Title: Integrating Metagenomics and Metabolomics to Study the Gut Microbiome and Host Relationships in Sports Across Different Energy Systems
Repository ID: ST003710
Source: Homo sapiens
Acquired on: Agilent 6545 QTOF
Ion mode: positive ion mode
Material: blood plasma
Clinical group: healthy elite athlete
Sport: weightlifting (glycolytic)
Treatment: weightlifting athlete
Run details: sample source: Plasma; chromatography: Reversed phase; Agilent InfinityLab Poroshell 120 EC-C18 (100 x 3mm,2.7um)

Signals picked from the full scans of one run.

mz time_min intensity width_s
73.938 9.06 1.3e3 18
121.072 9.06 1.3e3 140
209.060 9.07 7.6e3 5
214.253 9.07 5.1e3 6
412.306 9.07 2.7e3 5
1067.182 9.07 1.3e3 18
180.102 9.10 7.6e3 5
304.286 9.10 2.6e3 3
305.186 9.10 2.3e3 5
619.347 9.10 2.3e3 4
414.301 9.12 6.8e3 4
432.312 9.12 4.3e3 3
450.322 9.12 3.5e3 3
288.160 9.14 2.7e3 5
268.264 9.14 1.4e3 9
97.952 9.14 1.3e3 16
140.068 9.15 1.6e3 13
585.373 9.15 1.4e3 16
90.948 9.17 5.1e3 39
356.280 9.17 3.8e3 6
102.091 9.17 1.7e3 8
106.086 9.19 4.1e3 4
286.274 9.19 3.0e3 8
392.280 9.19 2.6e3 4
332.297 9.19 2.4e3 4
212.238 9.19 1.7e3 4
84.938 9.19 1.3e3 29
1086.438 9.20 1.8e3 5
102.948 9.20 1.3e3 14
251.128 9.22 6.2e3 3
388.306 9.22 4.4e3 4
153.055 9.22 4.1e3 4
389.268 9.22 1.5e3 4
223.133 9.22 1.3e3 4
364.084 9.22 1.3e3 4
262.254 9.24 6.0e3 5
135.044 9.24 5.1e3 22
378.240 9.24 4.1e3 4
285.207 9.24 1.9e3 4
360.229 9.24 1.7e3 4
